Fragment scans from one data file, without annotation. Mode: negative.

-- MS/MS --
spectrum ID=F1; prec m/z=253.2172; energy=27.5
# M/Z, Intensity
59.0124, 140
71.0091, 80
253.2171, 10000

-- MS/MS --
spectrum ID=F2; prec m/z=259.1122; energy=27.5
# M/Z, Intensity
59.0124, 290
74.0235, 10000
111.0551, 770
124.1121, 490
156.1015, 230
169.1341, 250
181.1339, 5562
182.1372, 310
213.1240, 3401
225.1241, 8330
226.1278, 570
259.1105, 630

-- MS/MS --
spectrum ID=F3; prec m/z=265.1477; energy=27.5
# M/Z, Intensity
79.9559, 270
96.9589, 10000
265.1477, 7832

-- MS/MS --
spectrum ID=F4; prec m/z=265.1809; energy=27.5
# M/Z, Intensity
59.0125, 1100
71.0124, 270
96.9588, 160
101.0230, 200
111.0804, 300
127.0754, 320
134.0462, 220
149.0961, 230
151.1116, 190
155.0705, 1090
167.1069, 3840
168.1111, 250
195.1020, 1010
203.1797, 420
228.0997, 170
247.1702, 1650
248.1727, 170
265.1808, 10000

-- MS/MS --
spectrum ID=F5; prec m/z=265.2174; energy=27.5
# M/Z, Intensity
59.0125, 190
72.8807, 70
78.0729, 70
78.1121, 70
96.9591, 790
253.0369, 80
265.2173, 10000

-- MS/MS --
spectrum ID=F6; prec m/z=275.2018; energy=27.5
# M/Z, Intensity
59.0126, 380
71.0825, 250
78.9681, 120
149.1786, 130
172.8065, 120
177.1641, 160
231.2120, 760
257.1906, 150
275.2016, 10000

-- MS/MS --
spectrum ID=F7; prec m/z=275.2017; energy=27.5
# M/Z, Intensity
59.0127, 530
64.0207, 100
68.0630, 100
71.0126, 220
71.0801, 150
80.0825, 100
93.8757, 100
150.0736, 120
177.1645, 130
231.2115, 660
259.7978, 110
275.2016, 10000

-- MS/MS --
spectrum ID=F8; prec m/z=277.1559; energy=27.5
# M/Z, Intensity
59.0124, 270
91.0541, 250
112.0755, 320
129.1023, 6021
130.0866, 1490
135.0445, 140
141.1027, 650
147.0441, 1740
164.0709, 1510
233.1655, 290
277.1558, 10000

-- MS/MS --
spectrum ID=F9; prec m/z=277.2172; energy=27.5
# M/Z, Intensity
59.0125, 160
69.2282, 280
277.2172, 10000

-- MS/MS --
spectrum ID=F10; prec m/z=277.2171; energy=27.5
# M/Z, Intensity
59.0125, 200
70.3907, 130
277.2173, 10000

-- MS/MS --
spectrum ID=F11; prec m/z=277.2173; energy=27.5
# M/Z, Intensity
59.0125, 110
69.8250, 190
127.0750, 70
277.2174, 10000

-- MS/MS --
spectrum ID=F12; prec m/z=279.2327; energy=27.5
# M/Z, Intensity
59.0126, 60
279.2330, 10000

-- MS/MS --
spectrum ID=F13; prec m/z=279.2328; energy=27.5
# M/Z, Intensity
59.0124, 120
71.0126, 80
96.9589, 130
193.0533, 50
235.0999, 360
261.2226, 60
279.2328, 10000

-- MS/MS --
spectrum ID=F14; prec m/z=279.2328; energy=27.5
# M/Z, Intensity
59.0123, 80
71.0754, 70
279.2328, 10000

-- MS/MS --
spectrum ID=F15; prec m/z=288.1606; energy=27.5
# M/Z, Intensity
59.0124, 90
81.0333, 130
93.0335, 140
108.0444, 550
109.0285, 500
134.0238, 3870
135.0319, 800
136.0394, 3750
137.0234, 170
137.0433, 130
148.0395, 100
149.0474, 160
176.0346, 510
288.1605, 10000

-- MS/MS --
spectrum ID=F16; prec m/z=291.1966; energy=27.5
# M/Z, Intensity
55.0176, 90
59.0125, 380
71.0489, 3081
97.0647, 880
111.0804, 90
151.1131, 70
163.1482, 100
181.1225, 210
195.1385, 140
207.1384, 240
219.1383, 500
235.1702, 470
247.2065, 300
273.1858, 200
291.1966, 10000

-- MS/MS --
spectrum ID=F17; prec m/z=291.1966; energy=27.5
# M/Z, Intensity
57.0332, 160
93.0699, 140
97.0645, 180
111.0803, 150
121.1012, 1260
123.0807, 130
125.0961, 660
141.1274, 130
185.1176, 1500
195.1378, 90
197.1184, 360
209.1182, 160
211.1338, 130
223.1330, 110
247.1348, 90
247.2059, 120
273.1851, 220
291.1966, 10000

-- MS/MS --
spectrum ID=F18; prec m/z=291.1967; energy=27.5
# M/Z, Intensity
73.0282, 5552
291.1965, 10000

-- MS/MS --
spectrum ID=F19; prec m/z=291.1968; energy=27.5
# M/Z, Intensity
127.1118, 200
137.0962, 460
171.1018, 10000
172.1056, 440
263.2009, 310
291.1968, 2040

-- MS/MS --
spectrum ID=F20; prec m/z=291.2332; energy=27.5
# M/Z, Intensity
58.0046, 600
59.0123, 430
70.0178, 530
71.0124, 410
73.0281, 2549
84.0202, 660
85.0281, 290
97.0646, 320
111.0804, 280
121.0284, 260
125.0594, 260
139.0753, 570
205.1953, 280
255.2110, 410
261.2215, 650
263.2377, 1290
273.2225, 2360
291.2324, 10000

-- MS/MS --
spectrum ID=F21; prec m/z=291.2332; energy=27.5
# M/Z, Intensity
58.0046, 600
59.0123, 430
70.0178, 530
71.0124, 410
73.0281, 2549
84.0202, 660
85.0281, 290
97.0646, 320
111.0804, 280
121.0284, 260
125.0594, 260
139.0753, 570
205.1953, 280
255.2110, 410
261.2215, 650
263.2377, 1290
273.2225, 2360
291.2324, 10000

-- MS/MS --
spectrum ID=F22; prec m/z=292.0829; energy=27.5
# M/Z, Intensity
59.0126, 2020
71.0126, 1110
85.0646, 740
89.0232, 1030
101.0230, 660
102.0549, 3921
117.0333, 470
119.0492, 10000
120.0521, 480
128.0343, 4609
131.0704, 3330
145.0288, 3440
146.0450, 9551
163.0393, 1630
202.0876, 830
204.1023, 350
274.0717, 1150
292.0826, 2810

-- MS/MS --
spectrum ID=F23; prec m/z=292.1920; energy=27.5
# M/Z, Intensity
156.1385, 10000
157.1419, 400
200.1289, 680
220.1466, 200
221.1541, 460
236.1050, 350

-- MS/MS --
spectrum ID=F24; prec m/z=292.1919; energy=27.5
# M/Z, Intensity
59.0125, 440
71.0126, 240
156.1385, 10000
157.1418, 300
200.1287, 650
220.1466, 250
221.1544, 360
236.1051, 290

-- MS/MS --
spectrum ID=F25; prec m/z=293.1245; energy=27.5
# M/Z, Intensity
58.0047, 390
59.0125, 3789
71.0126, 2549
85.0284, 570
85.0645, 1610
89.0232, 2250
101.0233, 1689
113.0230, 790
113.0595, 600
119.0341, 860
119.0486, 470
120.0525, 540
130.0865, 450
131.0704, 6831
132.0736, 400
146.0451, 580
161.0446, 440
293.1238, 10000

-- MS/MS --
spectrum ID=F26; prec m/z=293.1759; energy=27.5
# M/Z, Intensity
59.0125, 380
71.0126, 910
177.0912, 590
192.1149, 630
205.1228, 770
218.0946, 270
220.1463, 5132
221.1542, 10000
222.1573, 600
236.1050, 7832
237.1089, 450
293.1759, 660

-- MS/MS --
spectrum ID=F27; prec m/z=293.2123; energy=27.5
# M/Z, Intensity
57.0332, 120
59.0123, 120
71.0126, 50
97.0649, 70
123.0802, 80
125.0960, 410
141.1270, 100
149.0959, 210
183.1381, 80
185.1176, 980
195.1382, 70
197.1183, 250
211.1324, 50
249.2223, 90
275.2021, 80
293.2122, 10000

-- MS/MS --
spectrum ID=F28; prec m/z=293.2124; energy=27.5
# M/Z, Intensity
59.0123, 230
71.0125, 240
89.0231, 120
96.9589, 2050
127.1114, 160
139.1118, 1200
153.0915, 300
171.1018, 5771
172.1052, 160
220.1461, 160
221.1536, 240
236.1051, 150
265.2162, 200
275.2032, 130
293.2118, 10000

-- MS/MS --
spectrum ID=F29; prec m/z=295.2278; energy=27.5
# M/Z, Intensity
57.9542, 140
59.0124, 350
71.0057, 210
99.0804, 190
125.0959, 170
171.1018, 4080
172.1054, 170
195.1389, 170
277.2171, 5400
278.2208, 360
295.2279, 10000

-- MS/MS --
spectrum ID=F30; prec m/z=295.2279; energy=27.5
# M/Z, Intensity
57.0331, 140
59.0124, 510
64.9740, 100
69.8782, 620
71.0125, 220
113.0962, 240
179.1428, 130
183.1375, 290
195.1384, 2360
196.1413, 180
277.2175, 2520
278.2198, 140
295.2279, 10000

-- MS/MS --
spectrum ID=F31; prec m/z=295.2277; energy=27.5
# M/Z, Intensity
57.0333, 80
59.0125, 730
71.0126, 270
73.0282, 80
85.0283, 130
89.0232, 130
101.0230, 180
113.0234, 90
113.0962, 250
133.0494, 150
161.0444, 90
177.1284, 70
179.1434, 140
195.1383, 1740
196.1420, 100
277.2170, 1820
278.2206, 130
295.2277, 10000

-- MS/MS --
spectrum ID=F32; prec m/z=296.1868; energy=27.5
# M/Z, Intensity
59.0125, 1030
71.0126, 4189
72.0078, 1020
89.0232, 640
100.0393, 10000
101.0233, 410
119.0339, 280
135.0654, 310
161.0448, 200
222.1861, 640
296.1867, 4561

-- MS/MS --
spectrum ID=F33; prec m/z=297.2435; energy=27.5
# M/Z, Intensity
59.0125, 370
71.0126, 230
85.0284, 80
89.0233, 240
101.0231, 140
113.0236, 70
119.0341, 80
135.0653, 90
139.1115, 50
141.1273, 160
155.1068, 1450
161.0443, 50
171.1017, 110
183.0115, 90
279.2329, 1240
280.2369, 120
295.2267, 90
297.2435, 10000

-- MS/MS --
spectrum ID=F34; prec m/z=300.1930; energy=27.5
# M/Z, Intensity
71.0126, 380
73.0394, 2040
82.0649, 250
83.0238, 360
100.0393, 490
130.0863, 10000
138.0553, 440
139.0864, 620
141.1025, 620
143.1182, 480
146.0323, 230
169.0975, 2300
182.1553, 230
199.1810, 4160
210.1499, 370
243.1707, 290
256.2029, 1610
300.1937, 8350

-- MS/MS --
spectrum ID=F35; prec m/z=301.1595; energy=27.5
# M/Z, Intensity
59.0126, 570
61.9870, 650
74.0235, 10000
111.0552, 920
119.0130, 390
123.0076, 520
134.0239, 1530
138.0313, 310
151.0037, 340
162.0193, 500
166.1592, 570
183.1383, 380
223.1813, 6968
255.1712, 2600
259.1578, 500
267.1714, 9800
268.1743, 710
287.1527, 3450

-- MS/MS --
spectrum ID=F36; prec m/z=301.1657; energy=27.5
# M/Z, Intensity
165.1277, 430
183.1383, 10000
184.1417, 530
209.1179, 270
227.1287, 470
301.1657, 1050

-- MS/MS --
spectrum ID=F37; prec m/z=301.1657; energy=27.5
# M/Z, Intensity
165.1276, 370
183.1383, 10000
184.1416, 500
209.1178, 220
227.1285, 450
301.1660, 870

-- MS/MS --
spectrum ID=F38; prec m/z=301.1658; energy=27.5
# M/Z, Intensity
165.1275, 480
183.1383, 10000
184.1416, 480
209.1178, 260
227.1283, 800
301.1661, 1090

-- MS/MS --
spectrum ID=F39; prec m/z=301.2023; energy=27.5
# M/Z, Intensity
59.0125, 420
61.9870, 370
85.0282, 200
95.0489, 250
97.0647, 890
99.0805, 800
121.0282, 230
123.0073, 290
127.1116, 190
129.0911, 200
139.1115, 620
151.0033, 570
155.1065, 540
183.1021, 2759
184.1059, 220
201.1132, 1460
265.1820, 260
301.2020, 10000

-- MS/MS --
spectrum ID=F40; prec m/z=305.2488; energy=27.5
# M/Z, Intensity
71.0126, 160
80.9377, 80
260.1280, 70
271.7043, 70
305.2486, 10000

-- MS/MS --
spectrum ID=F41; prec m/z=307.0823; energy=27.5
# M/Z, Intensity
71.0490, 440
97.0281, 220
99.0440, 590
115.0391, 380
117.0338, 230
117.0548, 540
119.0493, 1689
143.0340, 2930
145.0286, 830
161.0447, 10000
162.0481, 250
163.0393, 1410

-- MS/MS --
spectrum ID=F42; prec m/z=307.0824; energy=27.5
# M/Z, Intensity
59.0125, 360
71.0490, 600
99.0440, 770
115.0389, 440
117.0335, 200
117.0547, 630
119.0492, 1610
143.0340, 3411
145.0286, 610
161.0447, 10000
162.0481, 410
163.0393, 1310

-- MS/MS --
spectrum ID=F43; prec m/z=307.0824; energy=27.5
# M/Z, Intensity
59.0125, 230
71.0488, 290
99.0440, 650
115.0390, 350
117.0546, 560
119.0493, 1281
143.0341, 3049
145.0284, 500
161.0447, 10000
162.0478, 480
163.0391, 1200

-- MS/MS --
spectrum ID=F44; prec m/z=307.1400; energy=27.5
# M/Z, Intensity
59.0125, 4590
71.0126, 2271
72.9917, 330
73.0282, 230
83.0126, 310
85.0282, 600
89.0232, 1980
99.0804, 2350
101.0233, 1630
113.0235, 790
119.0339, 780
127.0753, 670
141.0912, 350
145.0861, 7129
146.0891, 280
161.0442, 260
187.0970, 310
307.1397, 10000

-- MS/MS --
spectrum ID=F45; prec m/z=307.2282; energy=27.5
# M/Z, Intensity
59.0126, 90
71.0124, 130
161.0450, 50
307.2280, 10000

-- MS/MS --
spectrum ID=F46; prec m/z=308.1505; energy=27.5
# M/Z, Intensity
71.0127, 440
72.0078, 1281
95.0491, 250
100.0392, 10000
111.0076, 200
163.1121, 600
225.1128, 1370
308.1505, 1591

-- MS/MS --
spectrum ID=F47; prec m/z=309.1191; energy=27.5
# M/Z, Intensity
58.0047, 340
59.0126, 8081
71.0126, 4431
72.9919, 330
83.0125, 250
85.0281, 890
89.0232, 4031
95.0123, 300
101.0232, 2771
113.0230, 1331
119.0340, 2209
129.0549, 450
137.1221, 200
147.0655, 770
179.0559, 250
180.0655, 220
291.0982, 210
309.1192, 10000

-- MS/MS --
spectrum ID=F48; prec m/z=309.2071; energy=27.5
# M/Z, Intensity
59.0123, 440
69.0332, 290
111.0804, 3359
137.0962, 420
152.0830, 440
153.1270, 270
169.1230, 810
171.1013, 490
197.1175, 10000
198.1209, 690
199.1338, 430
209.1543, 1450
211.1341, 1050
227.1286, 340
251.1652, 670
263.2009, 600
291.1967, 2590
309.2068, 4609

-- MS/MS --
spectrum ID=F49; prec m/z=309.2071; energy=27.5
# M/Z, Intensity
59.0125, 790
111.0805, 2480
119.0855, 1720
137.0962, 2529
151.0388, 1370
151.0754, 2600
152.0835, 2581
171.1018, 10000
185.1179, 2050
197.1177, 6382
209.1541, 4050
211.1336, 1520
213.1124, 800
252.1006, 900
265.1815, 1350
273.1861, 900
291.1960, 4250
309.2074, 5898

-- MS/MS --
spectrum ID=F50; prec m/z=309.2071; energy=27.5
# M/Z, Intensity
83.0490, 350
96.9589, 770
97.0646, 1040
111.0805, 780
163.1122, 260
165.1277, 10000
166.1313, 510
183.1384, 4241
184.1417, 220
209.1184, 450
227.1284, 360

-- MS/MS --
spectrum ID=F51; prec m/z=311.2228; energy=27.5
# M/Z, Intensity
57.0331, 210
59.0124, 210
125.0960, 290
127.1119, 400
139.1118, 1490
155.1073, 190
171.1018, 7378
172.1049, 310
183.1025, 550
185.1176, 1670
197.1170, 200
201.1127, 1010
211.1329, 350
223.2065, 200
275.2000, 800
293.2118, 2729
294.2159, 250
311.2227, 10000

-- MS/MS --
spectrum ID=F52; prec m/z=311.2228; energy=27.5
# M/Z, Intensity
57.0331, 210
59.0124, 210
113.0961, 290
121.1011, 290
125.0963, 270
127.1120, 240
139.1118, 1100
171.1019, 3889
172.1052, 230
183.1022, 270
185.1177, 670
193.1228, 1170
201.1130, 430
211.1330, 590
275.2027, 330
293.2124, 2080
294.2163, 210
311.2228, 10000

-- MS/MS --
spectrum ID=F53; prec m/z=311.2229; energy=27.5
# M/Z, Intensity
59.0124, 230
125.0960, 310
127.1119, 440
129.0909, 260
139.1120, 940
155.1071, 230
171.1019, 5278
183.1019, 410
185.1175, 750
197.1181, 410
199.1333, 210
201.1127, 1030
211.1333, 730
275.2008, 490
293.2123, 1670
295.0621, 190
296.0692, 1080
311.2229, 10000

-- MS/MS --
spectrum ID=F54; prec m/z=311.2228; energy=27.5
# M/Z, Intensity
58.0047, 1210
59.0125, 260
73.0282, 140
109.0646, 240
125.0961, 130
127.0755, 700
127.1116, 220
171.1019, 240
183.1383, 2891
184.1427, 140
195.1386, 240
201.1126, 1520
213.1491, 850
223.1341, 260
241.1441, 680
275.2010, 160
293.2121, 860
311.2227, 10000

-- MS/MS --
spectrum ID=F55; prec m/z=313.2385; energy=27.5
# M/Z, Intensity
58.0046, 290
59.0125, 150
71.0124, 80
97.0647, 90
99.0804, 2061
127.0754, 340
129.0911, 2140
183.1383, 3899
184.1416, 240
195.1385, 300
277.2172, 350
295.2278, 830
296.2307, 110
313.2384, 10000

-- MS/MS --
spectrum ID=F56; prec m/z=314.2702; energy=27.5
# M/Z, Intensity
59.0125, 920
71.0125, 170
74.0234, 390
101.9404, 160
123.0442, 140
153.0551, 390
217.0153, 160
237.1972, 300
268.2645, 280
272.2317, 190
281.1875, 370
300.0273, 240
314.2702, 10000

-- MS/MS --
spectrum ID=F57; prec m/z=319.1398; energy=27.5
# M/Z, Intensity
57.0332, 210
59.0125, 3760
71.0126, 2310
72.9917, 260
73.0282, 360
83.0125, 330
85.0284, 720
89.0232, 1870
101.0232, 1700
111.0804, 1970
113.0234, 930
119.0340, 610
138.0550, 300
139.0758, 560
157.0861, 6899
158.0895, 260
199.0965, 210
319.1397, 10000

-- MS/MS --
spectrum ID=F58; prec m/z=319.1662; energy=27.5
# M/Z, Intensity
58.0285, 1050
72.0079, 500
82.0649, 290
91.0541, 1240
112.0757, 380
118.0648, 340
129.1023, 7568
147.0442, 2930
153.1025, 380
154.0863, 1040
164.0708, 6982
165.0750, 250
171.1131, 5479
233.1656, 3630
234.1694, 280
275.1764, 540
277.1555, 260
319.1662, 10000

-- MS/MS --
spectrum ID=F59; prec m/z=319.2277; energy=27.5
# M/Z, Intensity
58.0047, 350
59.0125, 1320
71.0126, 190
72.9918, 170
73.0282, 830
85.0282, 130
97.0648, 90
111.0802, 70
125.0597, 100
139.0755, 110
205.1955, 90
250.1566, 160
259.2061, 90
261.2221, 110
263.2381, 110
273.2226, 200
291.2323, 410
319.2277, 10000

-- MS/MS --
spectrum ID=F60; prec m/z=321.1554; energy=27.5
# M/Z, Intensity
59.0125, 7002
71.0126, 2340
72.9920, 280
83.0126, 190
85.0282, 560
89.0233, 2061
101.0233, 1510
113.0235, 750
113.0960, 3069
119.0340, 830
141.0913, 650
143.1065, 270
155.1069, 350
159.1018, 7349
160.1052, 230
321.1554, 10000

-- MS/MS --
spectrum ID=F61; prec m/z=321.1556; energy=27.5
# M/Z, Intensity
59.0125, 10000
71.0126, 300
89.0232, 360

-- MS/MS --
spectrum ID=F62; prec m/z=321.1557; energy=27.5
# M/Z, Intensity
55.0176, 200
57.0330, 280
58.0047, 390
59.0125, 7939
71.0126, 5352
71.0956, 220
72.9918, 520
83.0122, 300
85.0283, 840
87.0076, 290
89.0232, 4709
95.0128, 530
101.0233, 3369
113.0233, 1689
119.0340, 2050
141.0910, 1810
159.1021, 780
321.1556, 10000

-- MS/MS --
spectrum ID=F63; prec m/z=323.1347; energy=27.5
# M/Z, Intensity
58.0047, 510
59.0125, 9678
71.0126, 6289
72.9918, 530
78.9578, 430
83.0126, 290
85.0283, 1190
87.0076, 260
89.0232, 6250
95.0127, 470
101.0232, 4121
113.0233, 2729
119.0340, 3059
143.0340, 420
149.0444, 280
161.0446, 330
179.0555, 310
323.1346, 10000

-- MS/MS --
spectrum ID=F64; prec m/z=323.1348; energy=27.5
# M/Z, Intensity
58.0046, 440
59.0125, 10000
71.0125, 6040
72.9917, 720
83.0126, 330
85.0282, 1460
87.0076, 310
89.0232, 5181
95.0127, 450
101.0233, 3911
113.0234, 2430
114.0187, 1331
119.0338, 2561
143.0336, 340
161.0447, 550
174.0399, 510
179.0553, 380
323.1344, 8848

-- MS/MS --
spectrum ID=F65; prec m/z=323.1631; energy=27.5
# M/Z, Intensity
59.0125, 10000
61.9868, 560
71.0125, 3479
73.0281, 820
78.0069, 520
85.0282, 1720
87.0076, 1379
89.0232, 2490
95.0128, 540
101.0232, 2170
113.0231, 2981
128.0346, 660
160.9757, 620
161.0447, 2490
186.9917, 3101
189.0073, 1260
263.1126, 870
297.1010, 610

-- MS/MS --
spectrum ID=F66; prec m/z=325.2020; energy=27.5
# M/Z, Intensity
57.0332, 930
59.0125, 5972
71.0125, 1780
71.0489, 790
73.0282, 1200
85.0282, 710
97.0282, 1060
97.0647, 870
101.0230, 1040
109.0648, 3840
169.1224, 910
181.1222, 730
193.0708, 1720
197.1178, 7598
211.1337, 4839
235.1333, 950
237.1494, 810
325.2020, 10000

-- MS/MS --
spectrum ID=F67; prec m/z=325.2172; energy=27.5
# M/Z, Intensity
59.0125, 670
149.0963, 9868
150.0997, 420
163.1120, 10000
164.1154, 490
183.0114, 3379
184.0179, 390
265.2527, 370
307.2636, 220
325.2173, 9170

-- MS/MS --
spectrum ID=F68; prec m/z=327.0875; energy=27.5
# M/Z, Intensity
59.0124, 390
71.0125, 270
93.0334, 5542
119.0492, 10000
120.0523, 290
131.0492, 460
132.0571, 520
133.0650, 2061
137.0232, 250
145.0650, 2710
163.0393, 4150
164.0450, 310
195.0808, 270
223.0761, 250
237.0914, 230
239.1075, 4370
240.1101, 240
283.0969, 1070

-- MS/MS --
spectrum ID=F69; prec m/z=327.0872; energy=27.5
# M/Z, Intensity
93.0334, 2520
119.0492, 3811
121.0281, 290
143.0491, 990
145.0650, 1100
163.0393, 1429
189.0549, 300
211.0758, 320
223.0760, 1050
224.0839, 540
235.0750, 330
237.0919, 2090
239.1075, 1860
265.0863, 810
283.0976, 4199
284.1011, 390
309.0767, 410
327.0874, 10000

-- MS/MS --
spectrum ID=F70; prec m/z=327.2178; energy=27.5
# M/Z, Intensity
57.0333, 300
59.0125, 560
87.0439, 350
111.0805, 390
137.0960, 300
169.1225, 280
171.1019, 1270
185.1173, 290
197.1177, 2271
199.1332, 360
201.1123, 340
211.1334, 400
221.1541, 210
239.1649, 2350
240.1683, 230
291.1970, 610
309.2067, 490
327.2177, 10000

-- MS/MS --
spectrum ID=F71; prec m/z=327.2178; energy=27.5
# M/Z, Intensity
57.0331, 260
59.0123, 160
61.9871, 140
69.0331, 200
71.0124, 160
83.0487, 170
85.0282, 1020
97.0648, 330
119.0490, 250
127.1116, 160
137.0961, 350
171.1018, 2510
183.1389, 340
211.1336, 1830
221.1176, 270
229.1438, 1080
291.1968, 210
327.2176, 10000

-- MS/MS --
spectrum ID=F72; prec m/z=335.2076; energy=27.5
# M/Z, Intensity
59.0126, 10000
61.9870, 660
71.0125, 740
96.9591, 560
101.0225, 660
119.0494, 470
301.3681, 380

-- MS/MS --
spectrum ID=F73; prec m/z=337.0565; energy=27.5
# M/Z, Intensity
57.0332, 1210
59.0126, 1630
67.0175, 230
71.0126, 360
72.9919, 430
83.0126, 390
85.0283, 1980
99.0439, 690
101.0234, 450
111.0077, 10000
113.9948, 360
125.0236, 300
129.0183, 440
154.9977, 1210
173.0083, 2280
175.0235, 250
193.0711, 560
277.0569, 360

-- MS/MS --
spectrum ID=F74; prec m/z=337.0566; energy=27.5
# M/Z, Intensity
67.0176, 420
72.9919, 450
83.0128, 300
85.0282, 1830
111.0077, 10000
112.0110, 230
129.0182, 340
154.9976, 1340
173.0083, 2040
191.0193, 260

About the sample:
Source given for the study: Polygonatum cyrtonema
MS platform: Q Exactive
Data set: Reference metabolome of Polygonatum cyrtonema, several tissues, redundant spectra removed
